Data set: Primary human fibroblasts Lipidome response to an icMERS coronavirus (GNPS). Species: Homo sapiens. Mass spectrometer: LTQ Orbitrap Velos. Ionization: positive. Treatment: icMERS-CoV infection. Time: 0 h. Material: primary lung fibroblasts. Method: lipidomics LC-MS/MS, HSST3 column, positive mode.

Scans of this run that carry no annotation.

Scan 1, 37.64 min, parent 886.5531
869.7491 = 829
868.8049 = 870
868.0461 = 169
854.5771 = 260
852.7002 = 148
850.7441 = 143
848.6934 = 230
828.6348 = 403
827.6517 = 219
826.7186 = 292
801.6433 = 165
800.5834 = 178
799.7096 = 478
797.6709 = 125
795.7523 = 147
749.8877 = 133
669.7095 = 423
664.6464 = 144
626.8298 = 172
597.5322 = 141
531.4606 = 130
509.2855 = 849
485.3109 = 999
441.3705 = 184
383.2700 = 128
309.2850 = 787
279.2056 = 295
253.2776 = 130

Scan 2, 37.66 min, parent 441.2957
424.3658 = 212
423.4041 = 999
409.4371 = 57
406.4685 = 33
399.3570 = 62
395.3941 = 50
385.2193 = 287
383.3857 = 87
381.4496 = 112
371.4556 = 38
353.1738 = 130
348.8053 = 31
315.1850 = 456
311.1393 = 56
309.2858 = 52
305.2141 = 33
303.3413 = 82
300.9964 = 36
295.2759 = 31
287.2970 = 56
283.2998 = 67
273.2870 = 32
269.2585 = 89
257.3253 = 35
255.2986 = 48
233.1774 = 39
203.1882 = 32
181.1169 = 31

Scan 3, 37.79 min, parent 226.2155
209.1714 = 999
208.2318 = 331
198.2285 = 28
192.1304 = 28
191.1665 = 454
184.1268 = 21
182.1281 = 21
180.1685 = 46
170.1739 = 47
169.1906 = 20
167.9430 = 90
167.1226 = 921
166.1161 = 585
156.1817 = 42
155.1526 = 33
150.0665 = 276
142.1360 = 66
141.1038 = 116
138.1666 = 21
135.1539 = 44
128.1137 = 32
127.0582 = 28
123.1643 = 36
122.1457 = 44
114.1219 = 21
113.1239 = 22
111.1201 = 20
86.0886 = 281

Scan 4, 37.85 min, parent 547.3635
538.2704 = 40
531.3323 = 39
530.4112 = 594
529.5076 = 999
528.5857 = 200
522.5479 = 57
515.5484 = 115
512.4371 = 53
511.6114 = 57
506.9837 = 112
503.5397 = 60
501.5039 = 55
491.4303 = 68
490.3860 = 52
489.4531 = 167
487.3626 = 121
483.5825 = 43
475.5585 = 49
473.4549 = 127
471.6635 = 66
462.3773 = 40
459.4603 = 64
447.2831 = 49
359.3613 = 39
335.3579 = 45
334.6548 = 46
293.1933 = 60
263.1945 = 41

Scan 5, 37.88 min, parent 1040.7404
1023.8137 = 156
1023.0458 = 22
797.5492 = 16
769.6354 = 12
603.5172 = 16
585.5615 = 12
575.5273 = 11
559.5387 = 20
557.4662 = 11
531.4515 = 21
515.4149 = 21
487.3766 = 16
469.4246 = 13
409.3030 = 12
387.3520 = 15
359.3716 = 26
299.3077 = 20
271.2368 = 17
255.9845 = 28
255.1838 = 999
227.7599 = 30
227.1407 = 533

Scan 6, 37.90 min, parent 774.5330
757.5449 = 98
756.4565 = 80
716.5887 = 14
698.4949 = 11
697.5369 = 469
639.5739 = 52
625.4855 = 13
613.6034 = 10
589.5841 = 25
557.2681 = 13
511.4005 = 512
502.0788 = 16
501.2613 = 999
497.4088 = 228
437.4232 = 29
436.3168 = 20
387.3000 = 11
312.0095 = 25
311.2524 = 948
301.7286 = 20
301.1075 = 398
297.3044 = 11
257.2109 = 38
241.1593 = 13
184.0271 = 54

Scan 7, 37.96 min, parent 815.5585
798.6344 = 156
797.6971 = 320
789.0424 = 32
783.6727 = 30
779.7605 = 55
769.6456 = 44
759.5616 = 30
757.7803 = 63
756.6586 = 72
755.5670 = 36
742.6317 = 34
727.8093 = 53
717.6858 = 72
713.6560 = 31
695.5060 = 91
685.6028 = 31
635.5154 = 31
631.6635 = 75
630.6501 = 999
629.7881 = 102
601.5424 = 40
549.4786 = 33
519.6212 = 30
505.3621 = 82
478.4880 = 62
342.3701 = 39
255.2209 = 36
184.1346 = 378

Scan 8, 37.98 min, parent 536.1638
504.4606 = 11
503.1050 = 32
487.1680 = 10
415.0349 = 479
359.0272 = 155
355.0691 = 21
344.9750 = 201
341.0164 = 97
326.9640 = 64
299.0607 = 999
297.0804 = 15
281.0501 = 681
239.0940 = 58
225.0422 = 35
223.0627 = 105
221.0836 = 108
167.0549 = 130
149.0444 = 528
147.0651 = 48

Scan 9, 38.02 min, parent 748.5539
731.6484 = 461
730.9369 = 113
730.0328 = 22
563.7339 = 15
549.4543 = 10
487.4196 = 11
443.3838 = 17
255.2351 = 57
227.2032 = 999
199.1756 = 31
184.0726 = 32

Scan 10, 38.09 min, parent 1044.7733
1027.8390 = 135
1027.0068 = 32
959.5696 = 18
886.7076 = 10
801.7648 = 21
773.5778 = 13
667.6946 = 11
431.4273 = 16
403.4567 = 19
387.3228 = 83
359.2997 = 52
299.3190 = 44
271.2662 = 33
256.2239 = 34
255.2155 = 999
227.7902 = 46
227.1887 = 580

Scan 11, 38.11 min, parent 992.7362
975.8091 = 910
974.7631 = 332
957.8154 = 294
921.8180 = 271
663.6334 = 168
659.5441 = 289
649.6296 = 383
645.5427 = 577
641.5143 = 644
631.5115 = 999
627.5352 = 431
623.4376 = 197
613.5507 = 428
539.4642 = 242
531.4717 = 178
521.4779 = 261
519.4370 = 176
503.3503 = 171
493.4868 = 199
365.3241 = 165
355.3757 = 398
351.3084 = 194
347.3249 = 209
337.3055 = 245
295.2697 = 523
291.0891 = 540
277.2067 = 246
273.2783 = 195

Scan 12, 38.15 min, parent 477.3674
468.8103 = 35
461.5335 = 29
460.3833 = 446
459.5169 = 999
448.4085 = 30
447.5471 = 29
446.5275 = 53
445.4923 = 183
442.3940 = 32
441.4806 = 108
435.3920 = 55
431.4847 = 39
421.3676 = 122
419.4736 = 51
417.2460 = 150
415.3959 = 30
413.4175 = 55
403.3897 = 46
401.4742 = 116
399.4549 = 31
392.3382 = 35
389.3710 = 27
294.2184 = 33
241.1763 = 28
211.2037 = 30
210.2409 = 33
207.1677 = 28
151.1876 = 43

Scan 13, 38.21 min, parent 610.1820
489.0542 = 20
418.9940 = 72
415.0352 = 100
400.9835 = 118
373.0792 = 19
359.0290 = 12
355.0688 = 999
344.9753 = 48
326.9636 = 15
299.0608 = 199
285.0086 = 261
281.0501 = 139
266.9982 = 44
239.0942 = 144
225.0419 = 22
221.0836 = 250
167.0549 = 38
149.0444 = 158
147.0651 = 13

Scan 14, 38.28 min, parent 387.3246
370.3840 = 100
369.3687 = 195
368.3995 = 12
355.3972 = 18
352.4128 = 21
341.4055 = 16
331.2214 = 33
327.3904 = 14
325.3130 = 10
275.1277 = 10
255.1921 = 18
219.1346 = 75
203.1878 = 13
201.1155 = 999
187.2132 = 14
175.1615 = 14
173.1127 = 66
149.0792 = 24

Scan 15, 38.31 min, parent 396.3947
396.3989 = 534
379.3418 = 311
378.4028 = 999
369.2964 = 28
368.3778 = 174
365.3470 = 45
364.4426 = 50
354.4073 = 728
352.4279 = 41
351.4247 = 85
350.3372 = 57
340.3123 = 47
339.3305 = 35
338.2968 = 137
337.2186 = 137
336.3893 = 654
335.3083 = 35
322.3946 = 110
311.3770 = 33
298.3234 = 41
293.2947 = 27
284.3402 = 48
253.2683 = 36
249.2891 = 29
242.1966 = 30
235.2031 = 26
210.2474 = 26
151.1178 = 30

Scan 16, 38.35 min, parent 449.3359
433.1476 = 53
432.3675 = 110
431.3530 = 999
421.4987 = 39
419.4066 = 58
417.4039 = 39
413.3691 = 129
406.6936 = 33
405.4068 = 33
393.2751 = 95
391.4278 = 67
389.3943 = 101
379.4696 = 34
363.4203 = 32
361.2530 = 28
337.2928 = 45
309.2580 = 56
291.2599 = 35
263.2796 = 32
259.2239 = 29
249.2993 = 28
235.2088 = 30
221.1953 = 29
217.1589 = 29
165.1147 = 33
151.1540 = 27
140.1456 = 42
123.1604 = 59

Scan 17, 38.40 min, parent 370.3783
353.2693 = 340
352.3532 = 999
342.3967 = 210
339.7555 = 21
335.2570 = 19
334.3029 = 37
328.1619 = 60
327.1987 = 46
326.3492 = 58
325.3595 = 207
323.3340 = 24
322.3748 = 19
315.3433 = 18
312.1344 = 24
311.3109 = 39
310.3403 = 58
307.2994 = 17
296.2995 = 64
282.2396 = 44
278.3156 = 20
268.3221 = 21
227.2867 = 22
226.2173 = 22
211.1263 = 24
160.0345 = 18
142.1757 = 18
126.0944 = 19
125.1645 = 17

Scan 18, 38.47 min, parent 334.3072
317.2510 = 933
316.3129 = 999
306.1620 = 100
299.2820 = 192
292.2400 = 167
289.2230 = 131
288.2803 = 230
276.2625 = 156
271.2195 = 159
267.1776 = 117
259.2877 = 114
257.2041 = 180
215.1711 = 83
204.2616 = 176
194.1769 = 138
171.2075 = 238
169.1757 = 194
167.1774 = 117
157.1412 = 273
155.1556 = 280
143.1829 = 108
139.1124 = 142
115.0335 = 209
113.0446 = 87
109.0697 = 224
101.0683 = 264
99.1380 = 106
97.0792 = 255

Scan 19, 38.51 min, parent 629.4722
620.8218 = 29
612.4240 = 267
611.4619 = 322
599.9786 = 31
597.6035 = 59
583.6246 = 55
579.4305 = 30
573.1512 = 67
571.4428 = 83
570.1442 = 35
569.3600 = 65
543.4572 = 120
541.5519 = 43
531.6101 = 30
517.4725 = 999
516.5778 = 40
509.4255 = 33
497.3513 = 39
490.5172 = 119
487.5628 = 80
475.4732 = 33
461.4906 = 63
460.4890 = 31
431.4373 = 149
377.3455 = 31
364.3248 = 50
345.3221 = 29
341.3426 = 31

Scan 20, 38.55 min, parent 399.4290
382.3165 = 97
381.3932 = 763
367.4165 = 92
364.3173 = 19
363.3450 = 28
355.3577 = 20
353.4389 = 71
343.3868 = 34
341.3491 = 46
339.3991 = 60
338.6674 = 24
325.1886 = 17
300.2457 = 56
299.1928 = 999
287.2217 = 32
283.2374 = 21
281.1382 = 19
273.2337 = 269
269.2318 = 26
267.2459 = 55
255.1756 = 745
231.2197 = 141
199.0858 = 117
197.2214 = 20
195.1920 = 19
189.1283 = 26
128.9633 = 105
111.0797 = 50

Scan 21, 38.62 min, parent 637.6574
628.9882 = 24
620.5437 = 86
619.5135 = 96
605.5284 = 13
601.7380 = 15
591.5239 = 11
582.2924 = 55
581.3009 = 381
579.5319 = 27
578.5645 = 16
577.3892 = 36
563.6140 = 13
525.2796 = 13
453.5258 = 17
327.1369 = 25
326.3504 = 999
312.3095 = 187
311.3893 = 10

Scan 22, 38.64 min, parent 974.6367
957.7291 = 68
956.7242 = 80
897.7373 = 421
889.5411 = 85
825.6320 = 70
813.6176 = 769
785.4749 = 66
757.5314 = 607
755.5442 = 50
711.6541 = 384
701.4147 = 685
697.6061 = 451
627.5079 = 268
613.4385 = 276
571.3944 = 158
557.3577 = 263
511.4307 = 515
501.2932 = 693
497.3984 = 150
441.2593 = 108
427.3591 = 128
385.3345 = 95
371.2865 = 168
315.2878 = 149
311.2935 = 999
301.2139 = 204
255.1651 = 196
241.2197 = 112

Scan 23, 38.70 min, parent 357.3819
340.3264 = 260
329.2044 = 144
326.3213 = 105
325.3385 = 170
321.2455 = 195
315.2524 = 127
313.2435 = 64
311.1511 = 82
301.3573 = 362
298.0060 = 59
297.3380 = 185
295.2202 = 70
287.2882 = 90
283.3187 = 138
279.2492 = 48
269.2219 = 206
245.2838 = 999
243.1681 = 87
231.2317 = 113
227.1893 = 235
225.2749 = 60
209.2076 = 61
185.2265 = 54
161.2090 = 51
151.0614 = 50
133.0250 = 235
115.0853 = 462
113.1038 = 109

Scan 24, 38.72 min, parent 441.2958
432.7581 = 89
424.4576 = 223
423.4700 = 999
422.6554 = 124
413.3729 = 46
409.4968 = 45
405.3391 = 137
399.4901 = 38
385.3776 = 130
383.3961 = 76
381.2404 = 167
367.3959 = 53
357.3482 = 80
353.4170 = 50
339.3569 = 51
323.3222 = 40
315.2747 = 401
311.0358 = 45
305.2743 = 46
303.3320 = 57
301.3028 = 49
287.3140 = 66
283.1949 = 103
281.2813 = 39
271.3414 = 59
269.2707 = 121
247.2236 = 47
241.2543 = 111

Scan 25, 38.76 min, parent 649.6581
641.6098 = 18
640.8063 = 21
632.6219 = 149
631.5828 = 290
619.4673 = 28
617.3905 = 57
614.5684 = 29
613.4434 = 33
594.3926 = 19
593.5179 = 37
591.5069 = 52
590.4891 = 60
589.4404 = 81
587.4210 = 30
575.6489 = 35
571.4568 = 22
566.4863 = 35
564.9523 = 32
551.6831 = 33
546.5562 = 22
538.5343 = 23
530.0806 = 22
493.6749 = 20
481.4675 = 22
447.3922 = 22
312.3313 = 999
285.1881 = 20
184.0370 = 64

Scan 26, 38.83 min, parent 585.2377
568.7148 = 36
568.1094 = 999
566.8348 = 104
565.9724 = 34
552.5973 = 12
549.4788 = 11
529.4576 = 11
527.4625 = 13
526.6825 = 10
525.3658 = 31
511.3466 = 11
475.3563 = 11
419.3325 = 11
371.2683 = 27
339.9691 = 141
312.2852 = 13
211.1436 = 208

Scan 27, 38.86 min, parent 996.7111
979.7981 = 175
979.0127 = 36
978.1228 = 11
797.6256 = 12
769.6096 = 11
753.5815 = 11
725.5015 = 12
699.5122 = 16
685.5066 = 21
671.6154 = 11
515.4878 = 26
487.4423 = 20
387.3212 = 29
381.2649 = 12
359.2308 = 18
299.2604 = 15
271.2398 = 18
255.1810 = 999
228.0271 = 15
227.1154 = 547

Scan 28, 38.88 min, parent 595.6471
579.3876 = 65
578.5425 = 194
577.4780 = 339
566.6212 = 20
563.5021 = 73
559.5359 = 27
553.4713 = 19
551.5273 = 34
540.3616 = 275
539.3450 = 999
537.5724 = 81
536.4000 = 53
535.2905 = 68
531.4816 = 29
521.5381 = 37
519.4802 = 32
512.5400 = 23
510.4044 = 23
507.4470 = 22
505.4430 = 25
483.3862 = 33
479.4872 = 23
447.4631 = 20
435.3727 = 21
411.3918 = 20
367.3543 = 22
337.3861 = 20
323.1992 = 21

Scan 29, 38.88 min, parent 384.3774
384.3820 = 999
376.8112 = 6
366.3718 = 70
354.3730 = 10
341.0652 = 11
338.3769 = 260
328.3550 = 22
324.3610 = 27
323.3298 = 587
319.6972 = 7
310.3457 = 10
299.0806 = 6
298.3092 = 38
292.9282 = 7
271.2805 = 12
229.0802 = 6
155.1172 = 29
154.1429 = 6
149.0230 = 7
137.1317 = 10
129.0977 = 6
127.0370 = 6
123.1160 = 13
114.0894 = 7
111.1167 = 15
109.1008 = 18
97.1009 = 20
95.0855 = 26

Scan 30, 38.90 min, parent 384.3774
367.3167 = 465
366.4166 = 572
357.3016 = 10
349.3272 = 29
348.4002 = 13
342.4033 = 17
341.3718 = 11
339.3306 = 21
337.2832 = 42
328.4070 = 41
327.2420 = 11
325.2979 = 17
323.3744 = 999
310.3860 = 34
296.2652 = 27
295.2340 = 14
281.2940 = 14
270.3319 = 12
255.2693 = 24
244.2569 = 12
209.1099 = 15
207.1521 = 11
177.0986 = 10
165.1705 = 14
157.0981 = 10
145.1896 = 21
114.0810 = 11

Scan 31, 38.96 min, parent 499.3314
499.3320 = 107
443.2693 = 999
387.2070 = 186
331.1448 = 13

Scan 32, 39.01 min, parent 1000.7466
255.2309 = 999
227.1998 = 950
133.0856 = 18

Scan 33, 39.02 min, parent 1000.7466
983.7821 = 123
982.7699 = 26
915.5935 = 18
909.3915 = 14
801.6957 = 11
757.5634 = 15
689.5737 = 15
685.5454 = 11
387.2850 = 47
359.3352 = 60
299.2781 = 18
271.2020 = 42
256.0748 = 29
255.1608 = 999
227.1421 = 661

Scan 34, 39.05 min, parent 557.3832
549.4135 = 50
548.7709 = 104
540.4537 = 472
539.4890 = 999
538.6500 = 158
525.4521 = 57
524.5091 = 57
522.4816 = 63
521.3538 = 73
515.4369 = 58
513.4951 = 82
501.3285 = 890
500.3649 = 49
499.4154 = 159
498.6548 = 165
497.4682 = 224
483.3255 = 58
481.3833 = 66
472.3757 = 49
445.3702 = 91
427.3483 = 78
419.0123 = 51
412.3190 = 64
407.1871 = 47
305.2265 = 59
295.1836 = 70
285.3051 = 46
283.2909 = 49

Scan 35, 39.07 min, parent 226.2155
211.0075 = 18
209.7619 = 17
209.1610 = 236
208.1255 = 393
194.1977 = 17
193.2147 = 36
191.2390 = 41
169.1487 = 36
167.9911 = 58
167.1293 = 999
166.1170 = 560
164.1228 = 12
153.1560 = 13
152.1521 = 24
150.1063 = 287
141.1324 = 190
140.1516 = 15
136.1520 = 18
124.1544 = 14
100.1224 = 195
86.1191 = 293

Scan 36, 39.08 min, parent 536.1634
518.4728 = 18
517.4693 = 28
503.1056 = 33
415.0351 = 473
359.0272 = 156
355.0685 = 23
344.9752 = 197
341.0166 = 91
326.9646 = 63
299.0607 = 999
297.0811 = 16
281.0502 = 690
239.0939 = 59
225.0421 = 34
223.0627 = 104
221.0835 = 107
167.0549 = 128
149.0444 = 537
147.0651 = 42

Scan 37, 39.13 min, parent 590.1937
581.7946 = 19
573.4872 = 999
572.5011 = 320
571.5102 = 243
561.8904 = 28
558.5981 = 52
555.5366 = 28
554.4695 = 18
546.5197 = 22
544.5988 = 23
532.3954 = 34
531.6212 = 55
530.5103 = 31
529.6013 = 24
528.4993 = 32
527.5026 = 18
513.4933 = 24
505.1615 = 17
447.4145 = 48
364.3955 = 18
343.1378 = 21
335.2577 = 26
323.3066 = 22
322.2243 = 32
317.2785 = 20
284.3456 = 18
280.1688 = 16
241.1963 = 21

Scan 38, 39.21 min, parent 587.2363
570.2742 = 999
569.6454 = 409
568.6718 = 125
557.6862 = 16
555.6503 = 27
550.8363 = 14
543.1426 = 25
541.4990 = 21
531.5294 = 31
529.7098 = 28
528.8561 = 35
527.3746 = 65
526.5633 = 29
502.2967 = 29
500.5107 = 22
471.4878 = 18
469.2601 = 33
461.4139 = 14
457.4210 = 24
441.4195 = 18
353.2739 = 16
342.0486 = 99
341.0627 = 30
340.0389 = 51
267.1345 = 15
213.2402 = 46
212.2061 = 39
211.2068 = 161

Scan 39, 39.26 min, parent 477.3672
468.9937 = 85
460.3792 = 395
459.4555 = 999
450.2906 = 23
446.5115 = 38
445.3735 = 42
442.4158 = 37
441.4613 = 56
433.6659 = 21
432.8299 = 28
431.4505 = 42
421.4196 = 97
420.4684 = 21
419.4581 = 82
418.3295 = 34
417.3653 = 46
415.3534 = 44
413.4403 = 21
393.4002 = 33
389.3469 = 25
377.3687 = 31
351.1476 = 21
325.3191 = 25
310.3204 = 25
250.2054 = 49
249.2626 = 26
165.1151 = 24
151.1888 = 51

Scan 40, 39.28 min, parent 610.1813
489.0556 = 12
418.9940 = 160
415.0353 = 84
400.9834 = 288
373.0823 = 13
359.0259 = 28
355.0687 = 999
344.9751 = 155
341.0164 = 16
339.0372 = 35
326.9641 = 45
311.2946 = 13
299.0607 = 450
285.0086 = 970
283.0305 = 11
281.0501 = 312
268.9777 = 33
266.9980 = 169
239.0940 = 307
225.0422 = 74
223.0623 = 18
221.0835 = 544
167.0548 = 124
149.0444 = 457
147.0652 = 33
129.0117 = 13
109.1008 = 14
91.0569 = 15

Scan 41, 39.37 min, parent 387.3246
370.3340 = 121
369.3412 = 122
352.3458 = 55
351.2553 = 12
331.1591 = 157
329.2924 = 16
327.2026 = 18
303.2911 = 10
269.2463 = 37
261.2727 = 13
255.1598 = 19
247.2172 = 12
243.2176 = 48
233.1771 = 12
219.0787 = 107
217.1584 = 51
202.0698 = 22
201.0999 = 999
187.0936 = 27
173.0958 = 113

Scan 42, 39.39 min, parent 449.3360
433.2177 = 55
432.4495 = 185
431.4105 = 999
419.5093 = 38
417.4863 = 30
413.4205 = 92
405.4773 = 44
403.4369 = 63
393.3275 = 92
391.4731 = 93
389.4343 = 101
375.3960 = 31
373.4617 = 33
361.4249 = 44
349.4220 = 45
335.2264 = 30
333.3221 = 33
321.2414 = 42
305.2906 = 38
295.2535 = 32
293.3399 = 31
195.2159 = 34
183.1871 = 108
165.1722 = 130
147.1330 = 47
139.1564 = 32
123.1091 = 55
109.1316 = 33

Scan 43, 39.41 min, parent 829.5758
813.5316 = 135
812.5929 = 357
811.7023 = 999
797.6677 = 275
793.6255 = 435
774.7122 = 114
771.5858 = 394
770.6903 = 427
769.6891 = 263
742.6259 = 535
729.7001 = 115
673.4109 = 102
644.6816 = 261
641.4469 = 102
573.4868 = 127
569.6774 = 230
559.4336 = 208
547.4438 = 253
546.3236 = 286
505.1959 = 807
490.4660 = 106
475.3227 = 126
445.3865 = 391
284.3124 = 197
283.2056 = 473
255.1611 = 470
227.1900 = 233
223.9979 = 388

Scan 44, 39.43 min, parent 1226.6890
1210.0801 = 128
1188.3263 = 153
1184.5735 = 336
1169.2330 = 191
1140.8749 = 118
1139.6371 = 139
1116.6128 = 123
1080.3706 = 136
1076.8470 = 124
947.0225 = 157
943.1265 = 223
935.7045 = 115
922.6232 = 243
918.7863 = 172
916.6040 = 122
909.6233 = 999
896.2001 = 145
893.3870 = 178
892.6547 = 137
853.5377 = 143
821.4995 = 188
789.3690 = 156
645.4252 = 175
625.4446 = 415
341.0825 = 132
309.2864 = 172
303.1017 = 154
295.2466 = 156

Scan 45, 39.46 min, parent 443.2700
426.3423 = 89
425.3862 = 215
411.4289 = 17
407.3790 = 29
401.4138 = 14
398.4002 = 11
397.3647 = 16
396.4050 = 11
388.3391 = 53
387.2474 = 999
385.3617 = 29
383.2441 = 58
379.3781 = 13
369.3728 = 17
358.3388 = 13
355.1851 = 16
351.3090 = 11
331.1951 = 41
329.2663 = 11
324.3297 = 16
317.3199 = 13
312.3278 = 17
311.2333 = 13
289.2723 = 12
283.2116 = 15
275.1800 = 12
255.1809 = 13
221.0750 = 15

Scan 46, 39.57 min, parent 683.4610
666.4210 = 305
665.5819 = 628
654.7253 = 57
651.5457 = 77
647.5440 = 101
646.7877 = 64
625.6090 = 153
624.6010 = 223
623.7639 = 183
609.6286 = 66
585.8258 = 81
565.2246 = 76
563.5919 = 127
552.7982 = 557
551.2429 = 136
521.4347 = 73
505.4141 = 64
481.4712 = 61
447.4128 = 54
444.3733 = 57
429.0764 = 999
399.2256 = 83
355.1744 = 152
351.2943 = 76
341.0210 = 209
285.2710 = 65
284.2658 = 76
283.1667 = 54

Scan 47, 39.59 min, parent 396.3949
379.2747 = 260
378.3652 = 999
368.4391 = 168
364.3147 = 40
361.4035 = 44
360.3990 = 105
353.7957 = 30
352.4022 = 66
350.4340 = 35
341.3543 = 30
340.3296 = 125
339.2533 = 61
338.3841 = 86
337.2607 = 148
336.3836 = 151
335.2841 = 41
333.3177 = 38
323.2708 = 36
320.3161 = 32
294.1772 = 41
284.2262 = 44
283.2398 = 37
270.2697 = 41
266.9233 = 30
253.1825 = 33
239.1311 = 51
223.9316 = 32
131.0275 = 189

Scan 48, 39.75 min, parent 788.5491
771.7361 = 105
770.8900 = 98
769.9554 = 24
730.6390 = 29
729.6002 = 21
711.6157 = 346
639.6267 = 36
628.0997 = 53
627.4615 = 999
604.3640 = 19
603.5792 = 756
599.4356 = 79
571.3975 = 993
569.4854 = 18
515.3295 = 511
513.4042 = 23
511.3966 = 381
441.4424 = 187
427.4088 = 263
385.2732 = 125
371.2631 = 250
315.1775 = 189
311.2823 = 266
255.2269 = 333
241.1921 = 210
199.1426 = 90
185.1334 = 129
184.0133 = 182

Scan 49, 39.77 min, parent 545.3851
536.4052 = 41
528.3974 = 251
527.5048 = 999
526.7658 = 291
513.3907 = 232
510.2898 = 63
509.4282 = 79
501.4096 = 78
500.4241 = 170
499.5724 = 80
489.2802 = 434
487.3503 = 173
486.3326 = 75
485.2174 = 146
483.3371 = 54
482.5607 = 37
471.3550 = 220
469.3982 = 45
457.4545 = 50
433.3650 = 57
415.4355 = 90
414.4180 = 50
399.4254 = 37
356.3863 = 41
355.3738 = 69
327.2227 = 36
306.2859 = 44
221.1683 = 37

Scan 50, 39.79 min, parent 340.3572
325.0296 = 22
324.1508 = 27
323.3691 = 856
322.3925 = 342
312.1701 = 56
311.3781 = 999
298.3283 = 64
297.3584 = 104
285.1696 = 47
284.3038 = 514
282.2329 = 44
281.3512 = 27
280.2968 = 222
270.2650 = 87
268.3171 = 26
263.2618 = 33
256.2400 = 60
252.2980 = 24
239.2843 = 25
228.2696 = 24
211.1555 = 35
208.1441 = 20
206.2534 = 32
199.1920 = 45
197.2342 = 39
167.1702 = 19
142.1642 = 21
135.9851 = 26

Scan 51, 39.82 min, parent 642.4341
634.1656 = 16
630.8865 = 12
626.3320 = 39
625.4596 = 999
624.5198 = 140
610.5744 = 30
607.4729 = 40
606.3668 = 20
598.3380 = 11
584.4778 = 35
557.3281 = 17
556.0356 = 12
538.5826 = 14
537.5923 = 13
519.4966 = 459
518.8558 = 32
517.9966 = 11
511.5012 = 11
505.5115 = 15
501.4079 = 200
499.4583 = 21
473.0970 = 12
414.4805 = 16
413.3394 = 50
373.1870 = 17
285.3048 = 11
284.3308 = 43
255.2851 = 18
